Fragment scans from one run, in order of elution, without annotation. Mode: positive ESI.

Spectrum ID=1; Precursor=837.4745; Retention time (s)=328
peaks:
271.1299 <100>, 384.2111 <58>, 469.2686 <38>,
272.1314 <20>, 385.2159 <20>, 142.0884 <16>,
369.2105 <16>, 284.1607 <16>, 470.2701 <13>,
356.2143 <11>, 327.1642 <9>, 257.1146 <8>,
185.0946 <8>, 215.1401 <8>, 266.1542 <7>,
328.1855 <7>, 370.1897 <7>, 102.0608 <5>,
256.1251 <5>, 365.1593 <4>, 349.2396 <4>,
335.2148 <4>, 355.1947 <4>, 296.1958 <4>,
337.1561 <4>, 471.2664 <4>, 437.1920 <3>,
143.0946 <3>, 147.0486 <3>, 243.1492 <3>,
455.2502 <3>, 185.1305 <3>, 383.2330 <3>,
270.1454 <3>, 128.0655 <3>, 146.1109 <3>

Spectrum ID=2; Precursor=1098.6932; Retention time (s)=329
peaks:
1098.6973 <100>, 997.6021 <1>, 969.6151 <1>,
622.0349 <1>, 1096.6759 <1>, 617.3909 <1>,
442.2292 <1>, 125.1020 <1>, 737.2633 <1>,
970.5976 <1>, 267.1281 <1>

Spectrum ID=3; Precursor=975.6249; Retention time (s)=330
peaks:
482.2977 <100>, 270.1458 <85>, 383.2273 <83>,
567.3518 <68>, 483.2997 <21>, 384.2302 <20>,
568.3524 <19>, 271.1494 <15>, 409.2798 <9>,
142.0900 <8>, 569.3520 <6>, 324.2275 <6>,
211.1461 <6>, 101.0767 <4>, 242.1521 <4>,
385.2353 <3>, 183.1517 <3>, 355.2407 <3>,
341.2132 <3>, 410.2825 <3>, 369.2077 <3>,
143.0920 <3>, 468.2737 <2>, 256.1372 <2>,
484.2906 <2>, 177.1041 <2>, 498.2760 <2>,
329.2694 <2>

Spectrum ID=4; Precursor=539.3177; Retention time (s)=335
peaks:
242.1120 <100>, 256.1316 <47>, 355.1954 <33>,
211.1427 <19>, 214.1201 <18>, 114.0589 <17>,
243.1259 <15>, 270.1432 <14>, 142.0884 <12>,
257.1270 <10>, 271.1269 <10>, 183.1504 <10>,
337.1051 <10>, 423.2809 <9>, 101.0775 <9>,
197.1330 <9>, 212.1526 <7>, 271.1555 <7>,
383.2257 <7>, 131.0876 <7>, 214.1577 <6>,
327.2008 <6>, 183.1164 <6>, 356.2015 <5>,
384.2198 <5>, 481.2336 <5>, 114.0973 <5>,
338.1671 <5>, 409.2790 <5>, 147.1169 <5>,
310.1770 <5>, 324.2091 <5>, 483.2798 <5>,
370.2047 <4>, 137.0611 <4>, 233.1511 <4>

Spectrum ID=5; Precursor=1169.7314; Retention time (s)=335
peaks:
1169.7242 <100>, 120.0868 <9>, 553.3307 <8>,
169.1011 <8>, 440.2535 <7>, 353.2148 <7>,
239.1057 <7>, 136.0774 <6>, 385.1903 <6>,
502.2933 <6>, 242.1558 <6>, 742.4005 <6>,
801.9275 <6>, 227.1794 <6>, 199.1830 <6>,
257.1361 <5>, 279.1359 <5>, 443.2678 <5>,
396.2339 <5>, 527.3192 <5>, 567.3893 <5>,
148.1208 <5>, 351.1203 <5>, 211.1516 <5>,
346.1854 <5>, 332.2009 <5>, 591.3632 <5>,
206.0618 <5>, 511.2998 <4>, 391.1024 <4>,
159.1177 <4>, 337.1242 <4>, 353.1789 <4>,
101.0804 <4>, 369.2098 <4>, 743.4114 <4>

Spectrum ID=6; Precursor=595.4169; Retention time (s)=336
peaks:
197.1299 <100>, 310.2125 <96>, 201.1598 <29>,
169.1351 <28>, 395.2653 <28>, 215.1760 <18>,
198.1344 <18>, 311.2168 <17>, 324.2297 <17>,
256.1292 <16>, 211.1446 <16>, 396.2658 <10>,
183.1488 <8>, 484.2782 <8>, 258.1430 <8>,
367.2693 <6>, 187.1438 <6>, 227.1412 <5>,
271.1321 <5>, 202.1648 <5>, 270.1470 <5>,
212.1515 <4>, 199.1452 <4>, 385.2052 <4>,
384.2238 <4>, 241.1209 <4>, 409.2791 <4>,
325.2289 <3>, 309.2224 <3>, 221.0831 <3>,
337.2661 <3>, 170.1387 <3>, 340.2269 <3>,
282.2119 <3>, 425.2768 <3>, 216.1841 <3>

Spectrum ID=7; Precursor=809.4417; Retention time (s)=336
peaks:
257.1144 <100>, 356.1826 <81>, 441.2354 <36>,
355.1973 <36>, 370.2006 <23>, 369.2104 <22>,
440.2498 <22>, 256.1295 <21>, 284.1608 <18>,
258.1160 <17>, 455.2498 <15>, 357.1864 <15>,
242.1138 <13>, 128.0742 <12>, 328.1878 <10>,
337.1043 <7>, 351.2106 <7>, 268.1650 <6>,
349.2361 <6>, 442.2396 <5>, 327.2013 <5>,
481.3271 <5>, 358.1795 <4>, 342.2068 <4>,
271.1241 <4>, 266.1560 <4>, 184.0774 <4>,
157.1004 <4>, 454.2554 <4>, 167.0818 <4>,
371.1995 <4>, 240.0993 <3>, 456.2472 <3>,
199.1584 <3>, 285.1646 <3>, 129.0782 <3>

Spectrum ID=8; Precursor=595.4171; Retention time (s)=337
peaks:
310.2134 <100>, 197.1300 <88>, 211.1447 <48>,
201.1614 <41>, 169.1355 <29>, 395.2658 <26>,
324.2268 <22>, 311.2157 <22>, 183.1516 <17>,
215.1782 <17>, 409.2803 <14>, 256.1289 <11>,
271.1258 <10>, 198.1350 <10>, 484.2775 <8>,
396.2657 <8>, 184.1538 <7>, 270.1425 <7>,
367.2709 <7>, 241.1170 <6>, 309.2332 <6>,
296.1950 <6>, 212.1470 <5>, 258.1445 <5>,
255.1690 <5>, 325.2388 <5>, 128.0741 <4>,
485.2808 <4>, 381.2413 <4>, 183.1147 <4>,
214.1595 <3>, 142.0895 <3>, 593.8652 <3>,
257.1436 <3>, 308.2078 <3>, 123.0809 <3>

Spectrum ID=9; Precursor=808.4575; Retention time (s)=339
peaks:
355.1969 <100>, 256.1295 <100>, 440.2500 <50>,
356.1932 <20>, 441.2496 <13>, 257.1292 <13>,
284.1617 <8>, 370.1989 <7>, 327.2005 <7>,
369.2113 <6>, 228.1346 <5>, 271.1310 <5>,
455.2504 <4>, 313.1845 <4>, 128.0747 <4>,
101.0784 <4>, 357.1887 <3>, 285.1636 <2>,
442.2535 <2>, 338.1705 <2>

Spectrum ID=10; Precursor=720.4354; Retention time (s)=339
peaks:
256.1295 <100>, 355.1965 <95>, 440.2499 <62>,
201.1616 <56>, 384.2108 <48>, 369.2124 <47>,
271.1282 <47>, 469.2648 <36>, 370.1970 <35>,
631.4152 <34>, 257.1151 <29>, 455.2483 <25>,
454.2657 <24>, 603.3850 <21>, 356.2026 <19>,
617.3979 <18>, 409.2822 <18>, 441.2466 <18>,
270.1447 <17>, 173.1308 <14>, 470.2651 <12>,
371.2001 <12>, 456.2527 <11>, 215.1770 <11>,
187.1437 <11>, 632.4245 <11>, 284.1607 <10>,
618.4018 <9>, 313.1894 <9>, 324.2321 <9>,
425.2753 <8>, 228.1360 <8>, 142.0885 <8>,
410.2836 <7>, 393.2596 <7>, 128.0754 <7>

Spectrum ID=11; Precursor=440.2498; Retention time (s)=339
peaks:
399.3220 <100>, 287.2007 <72>, 191.1071 <67>,
285.1840 <61>, 133.1050 <55>, 175.1143 <54>,
159.1193 <46>, 173.0978 <44>, 425.3423 <41>,
381.3163 <39>, 147.1206 <34>, 256.1312 <27>,
161.0978 <25>, 157.1062 <25>, 149.1355 <24>,
135.1210 <23>, 269.1864 <22>, 187.1110 <21>,
213.1652 <21>, 109.1054 <20>, 227.1440 <20>,
173.1313 <17>, 251.1725 <17>, 201.1283 <16>,
205.1970 <16>, 171.1176 <16>, 227.1813 <15>,
183.1148 <15>, 189.1306 <15>, 243.1751 <15>,
107.0918 <15>, 215.1450 <15>, 239.1820 <14>,
229.1613 <14>, 261.1454 <13>, 363.3056 <13>

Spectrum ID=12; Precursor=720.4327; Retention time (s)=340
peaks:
455.2487 <100>, 271.1302 <95>, 370.2002 <89>,
257.1136 <87>, 469.2647 <79>, 270.1447 <75>,
369.2122 <68>, 201.1617 <60>, 383.2307 <52>,
384.2138 <51>, 256.1281 <45>, 454.2689 <44>,
324.2246 <43>, 355.1983 <37>, 187.1464 <33>,
409.2781 <33>, 468.2812 <30>, 631.4199 <30>,
215.1778 <28>, 603.3847 <27>, 356.1977 <27>,
371.1999 <27>, 617.4001 <26>, 284.1605 <25>,
456.2487 <24>, 440.2498 <20>, 470.2688 <19>,
142.0910 <19>, 266.1487 <16>, 618.4063 <16>,
202.1624 <15>, 385.2170 <15>, 393.2563 <14>,
342.2046 <13>, 632.4253 <13>, 441.2422 <13>

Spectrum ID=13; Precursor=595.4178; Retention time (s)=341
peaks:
211.1460 <100>, 324.2287 <88>, 183.1518 <56>,
187.1473 <30>, 409.2792 <26>, 325.2309 <19>,
310.2133 <16>, 212.1483 <13>, 255.1675 <11>,
201.1634 <9>, 197.1265 <9>, 395.2641 <6>,
256.1338 <6>, 381.2868 <6>, 410.2768 <6>,
184.1527 <6>, 340.2607 <5>, 396.2686 <5>,
169.1335 <4>, 311.2155 <4>, 485.2585 <4>,
593.3507 <4>, 118.1282 <4>, 369.2569 <4>,
188.1471 <3>, 215.1765 <3>, 368.2529 <3>,
257.1142 <3>, 335.1467 <3>, 259.1324 <3>,
340.2157 <2>, 198.1368 <2>, 411.2924 <2>,
499.2853 <2>, 270.1395 <2>, 309.2245 <2>

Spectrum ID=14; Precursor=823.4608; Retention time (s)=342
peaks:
370.1970 <100>, 257.1137 <99>, 271.1301 <96>,
455.2498 <61>, 384.2122 <61>, 469.2663 <32>,
369.2143 <27>, 256.1306 <18>, 371.2011 <18>,
342.2034 <17>, 385.2167 <16>, 284.1608 <14>,
272.1299 <13>, 258.1205 <13>, 456.2529 <13>,
353.2158 <12>, 268.1643 <11>, 470.2697 <10>,
356.2155 <9>, 128.0726 <8>, 142.0892 <8>,
454.2643 <7>, 215.1409 <7>, 343.2009 <6>,
328.1866 <6>, 169.0969 <4>, 102.0616 <4>,
184.0751 <4>, 341.2139 <4>, 243.1346 <4>,
372.1976 <4>, 386.2151 <4>, 457.2611 <4>,
185.0942 <4>, 266.1474 <3>, 383.2273 <3>

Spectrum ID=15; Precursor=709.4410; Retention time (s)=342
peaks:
370.1974 <100>, 257.1139 <80>, 369.2121 <78>,
455.2504 <75>, 409.2804 <47>, 271.1292 <38>,
284.1599 <29>, 324.2279 <28>, 395.2636 <21>,
371.1989 <21>, 184.0760 <18>, 456.2530 <16>,
187.1460 <16>, 342.2002 <16>, 355.1969 <15>,
201.1607 <15>, 310.2131 <15>, 410.2812 <12>,
692.4384 <12>, 256.1296 <11>, 211.1479 <11>,
384.2128 <11>, 258.1158 <9>, 128.0747 <8>,
341.1842 <8>, 325.2339 <8>, 469.2637 <7>,
440.2490 <6>, 272.1303 <6>, 356.1935 <6>,
454.2636 <6>, 341.2143 <6>, 396.2678 <6>,
678.4160 <5>, 393.2619 <5>, 266.1491 <5>

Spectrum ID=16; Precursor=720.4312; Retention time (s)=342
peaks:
455.2494 <100>, 370.1967 <96>, 271.1287 <58>,
257.1145 <57>, 617.3979 <46>, 369.2152 <36>,
201.1626 <21>, 456.2520 <20>, 270.1454 <18>,
371.1993 <17>, 187.1454 <15>, 409.2784 <15>,
324.2257 <13>, 342.2014 <13>, 384.2173 <12>,
383.2281 <12>, 356.1868 <12>, 618.4064 <11>,
284.1606 <11>, 256.1318 <10>, 215.1760 <10>,
184.0748 <8>, 631.4211 <8>, 441.2441 <7>,
454.2607 <7>, 468.2807 <7>, 469.2710 <6>,
128.0731 <6>, 355.1920 <6>, 258.1136 <6>,
243.1014 <6>, 272.1345 <5>, 211.1447 <5>,
102.0598 <5>, 440.2482 <5>, 457.2548 <4>

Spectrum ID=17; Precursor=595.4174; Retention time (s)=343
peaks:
310.2128 <100>, 197.1308 <86>, 211.1451 <38>,
169.1369 <34>, 324.2271 <34>, 395.2636 <29>,
183.1509 <24>, 201.1618 <20>, 311.2151 <16>,
198.1319 <11>, 409.2775 <9>, 187.1481 <8>,
325.2304 <8>, 396.2663 <7>, 593.3516 <7>,
212.1491 <6>, 270.1456 <6>, 170.1393 <5>,
309.2281 <4>, 255.1718 <4>, 367.2737 <3>,
323.2435 <3>, 593.8498 <3>, 142.0881 <3>,
312.2282 <3>, 410.2839 <3>, 104.1115 <3>,
335.1599 <3>, 202.1598 <2>, 215.1753 <2>,
199.1462 <2>, 369.2132 <2>, 256.1299 <2>,
380.2012 <2>, 450.7555 <2>

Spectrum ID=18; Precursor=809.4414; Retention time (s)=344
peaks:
356.1805 <100>, 257.1134 <84>, 441.2327 <53>,
357.1836 <19>, 369.2111 <16>, 328.1858 <13>,
442.2359 <13>, 284.1606 <12>, 258.1176 <11>,
128.0739 <6>, 266.1496 <4>, 370.2117 <4>,
102.0603 <3>, 185.0934 <3>, 358.1885 <2>,
314.1701 <2>, 285.1646 <2>

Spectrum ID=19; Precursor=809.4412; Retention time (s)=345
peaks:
356.1807 <100>, 257.1135 <94>, 441.2335 <51>,
357.1832 <18>, 369.2125 <18>, 284.1606 <16>,
328.1864 <13>, 442.2356 <11>, 258.1183 <9>,
128.0749 <6>, 102.0609 <5>, 370.1990 <5>,
266.1503 <4>, 185.0930 <3>, 329.1902 <3>,
358.1850 <2>, 455.2516 <2>, 314.1692 <2>,
285.1620 <2>

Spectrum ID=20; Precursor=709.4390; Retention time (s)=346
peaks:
257.1133 <100>, 356.1809 <69>, 369.2122 <68>,
370.1985 <54>, 441.2332 <54>, 455.2494 <43>,
395.2642 <31>, 409.2796 <29>, 201.1610 <28>,
284.1602 <27>, 310.2119 <20>, 324.2275 <19>,
258.1162 <14>, 357.1832 <14>, 442.2362 <12>,
456.2525 <11>, 371.2003 <10>, 328.1852 <9>,
692.4365 <9>, 678.4205 <9>, 342.2027 <8>,
396.2671 <8>, 128.0738 <7>, 410.2829 <7>,
211.1445 <6>, 341.2162 <6>, 197.1305 <6>,
266.1491 <5>, 102.0606 <4>, 325.2296 <4>,
285.1642 <4>, 271.1290 <4>, 311.2151 <4>,
679.4202 <3>, 183.1508 <3>, 185.0926 <3>

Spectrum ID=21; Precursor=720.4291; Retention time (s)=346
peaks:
257.1136 <100>, 370.1971 <70>, 356.1807 <68>,
455.2493 <60>, 441.2332 <56>, 201.1609 <52>,
617.3978 <43>, 369.2122 <38>, 631.4131 <32>,
271.1289 <18>, 371.2020 <15>, 456.2535 <14>,
258.1162 <14>, 442.2360 <14>, 632.4193 <13>,
618.4020 <12>, 469.2621 <12>, 409.2797 <12>,
284.1589 <12>, 384.2126 <11>, 357.1842 <11>,
270.1430 <10>, 328.1840 <10>, 342.2001 <9>,
395.2645 <7>, 202.1645 <7>, 324.2266 <7>,
215.1767 <6>, 454.2657 <5>, 184.0745 <5>,
128.0747 <5>, 355.1964 <5>, 256.1288 <5>,
410.2828 <4>, 457.2540 <4>, 310.2127 <4>

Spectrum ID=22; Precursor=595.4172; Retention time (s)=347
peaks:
310.2121 <100>, 197.1300 <92>, 211.1448 <61>,
324.2295 <41>, 169.1359 <37>, 395.2642 <37>,
201.1612 <31>, 183.1508 <29>, 311.2138 <27>,
409.2810 <16>, 198.1343 <12>, 325.2325 <12>,
396.2676 <10>, 187.1454 <8>, 593.8551 <8>,
212.1492 <7>, 593.3593 <6>, 367.2680 <6>,
309.2302 <6>, 312.2099 <5>, 296.1988 <4>,
170.1413 <4>, 183.1197 <3>, 368.2513 <3>,
202.1638 <3>, 215.1775 <3>, 584.3424 <3>,
229.1932 <3>, 184.1529 <3>, 255.1704 <3>,
265.1884 <2>, 338.2444 <2>, 253.1961 <2>,
486.2805 <2>, 411.2797 <2>, 595.4092 <2>

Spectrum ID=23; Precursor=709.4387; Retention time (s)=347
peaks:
257.1133 <100>, 370.1974 <65>, 369.2126 <62>,
455.2497 <50>, 356.1815 <38>, 395.2637 <37>,
284.1597 <27>, 441.2329 <27>, 201.1622 <27>,
310.2124 <25>, 409.2780 <19>, 371.2037 <13>,
456.2504 <13>, 184.0744 <12>, 342.2013 <11>,
324.2281 <11>, 258.1168 <11>, 357.1815 <10>,
396.2691 <9>, 328.1877 <8>, 678.4182 <8>,
128.0745 <8>, 271.1280 <6>, 410.2805 <6>,
442.2389 <5>, 211.1468 <5>, 197.1285 <5>,
692.4323 <5>, 202.1619 <5>, 259.1187 <4>,
341.2163 <4>, 266.1487 <4>, 256.1315 <4>,
311.2150 <4>, 215.1743 <4>, 325.2299 <4>

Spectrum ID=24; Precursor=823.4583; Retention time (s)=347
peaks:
369.2124 <100>, 256.1295 <95>, 454.2653 <59>,
370.2031 <35>, 257.1148 <30>, 455.2596 <24>,
341.2167 <8>, 456.2571 <8>, 371.2025 <7>,
284.1609 <6>, 270.1460 <6>, 342.2038 <5>,
128.0738 <5>, 271.1284 <5>, 325.2730 <3>,
258.1167 <3>, 327.2015 <3>, 101.0764 <3>,
384.2143 <3>, 242.1511 <2>, 356.1882 <2>,
185.0923 <2>, 266.1484 <2>, 593.3480 <2>

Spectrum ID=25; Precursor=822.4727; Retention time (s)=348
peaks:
256.1299 <100>, 369.2124 <84>, 454.2658 <45>,
370.2069 <25>, 257.1158 <20>, 455.2611 <17>,
341.2183 <9>, 284.1588 <7>, 128.0741 <5>,
371.2065 <4>, 342.2046 <3>, 327.2010 <3>,
270.1443 <3>, 456.2608 <3>, 271.1299 <3>,
325.2713 <3>, 384.2126 <3>, 242.1512 <2>,
101.0762 <2>, 266.1507 <2>, 228.1368 <2>

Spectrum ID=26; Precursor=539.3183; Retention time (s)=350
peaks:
256.1300 <100>, 355.1973 <25>, 257.1325 <15>,
128.0740 <15>, 101.0771 <12>, 228.1349 <8>,
200.1409 <6>, 356.2038 <5>, 327.2032 <5>,
483.2486 <4>, 104.1131 <3>, 454.2620 <3>,
183.1150 <3>, 100.0815 <2>, 309.1988 <2>

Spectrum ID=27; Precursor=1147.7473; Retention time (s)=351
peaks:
553.3350 <100>, 539.3193 <94>, 468.2811 <47>,
454.2662 <41>, 554.3358 <32>, 540.3212 <28>,
256.1297 <21>, 369.2125 <19>, 355.1986 <17>,
947.5999 <13>, 469.2862 <12>, 455.2687 <10>,
395.2648 <8>, 409.2817 <7>, 555.3380 <7>,
948.5989 <7>, 541.3251 <4>, 568.3344 <4>,
370.2163 <4>, 567.3484 <3>, 410.2831 <3>,
310.2109 <2>, 356.2004 <2>, 456.2742 <2>,
862.5370 <2>, 483.2811 <2>, 396.2666 <2>

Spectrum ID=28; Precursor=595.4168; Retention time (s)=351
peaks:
310.2119 <100>, 197.1299 <87>, 395.2641 <37>,
169.1357 <32>, 211.1447 <31>, 311.2147 <26>,
201.1603 <25>, 183.1510 <14>, 324.2231 <11>,
198.1331 <11>, 593.3534 <10>, 396.2675 <10>,
593.8533 <9>, 296.1970 <6>, 256.1317 <5>,
215.1779 <5>, 436.7458 <5>, 312.2149 <4>,
380.2039 <4>, 170.1431 <4>, 325.2313 <3>,
202.1638 <3>, 409.2816 <3>, 479.7931 <3>,
104.1136 <3>, 255.1692 <3>, 309.2245 <3>,
367.2674 <3>, 355.1987 <3>, 380.7079 <2>,
369.2102 <2>, 270.1457 <2>, 199.1452 <2>,
223.1451 <2>, 212.1479 <2>, 340.2599 <2>

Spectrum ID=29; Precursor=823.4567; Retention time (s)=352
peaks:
370.1973 <100>, 271.1293 <86>, 455.2490 <55>,
371.2000 <20>, 369.2117 <18>, 284.1607 <14>,
456.2528 <14>, 257.1146 <13>, 272.1321 <12>,
342.2023 <10>, 142.0895 <9>, 356.1815 <6>,
314.1723 <4>, 266.1496 <4>, 372.2035 <3>,
185.0938 <3>, 102.0602 <3>, 285.1620 <3>,
441.2332 <2>, 256.1309 <2>, 341.2148 <2>,
229.1190 <2>, 343.2038 <2>

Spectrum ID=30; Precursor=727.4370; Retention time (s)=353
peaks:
370.1971 <100>, 455.2496 <87>, 271.1293 <82>,
631.4152 <68>, 201.1607 <49>, 469.2648 <35>,
384.2133 <33>, 257.1142 <29>, 456.2527 <23>,
632.4184 <23>, 617.4009 <23>, 369.2114 <23>,
371.2001 <19>, 272.1323 <11>, 356.1814 <10>,
142.0895 <9>, 470.2664 <9>, 342.2009 <9>,
385.2162 <8>, 441.2360 <7>, 409.2798 <7>,
284.1606 <7>, 618.4037 <7>, 215.1766 <5>,
633.4194 <5>, 324.2259 <5>, 202.1627 <4>,
356.2133 <4>, 258.1178 <4>, 457.2552 <4>,
645.4298 <4>, 395.2643 <3>, 410.2838 <3>,
442.2329 <3>, 270.1447 <3>, 372.2002 <3>

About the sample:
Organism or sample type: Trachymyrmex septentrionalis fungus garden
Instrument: maXis
This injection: time: day 4; material: fungus garden; extract: dichloromethane:methanol 2:1; treatment: Trichoderma sp. JKS1884
Study: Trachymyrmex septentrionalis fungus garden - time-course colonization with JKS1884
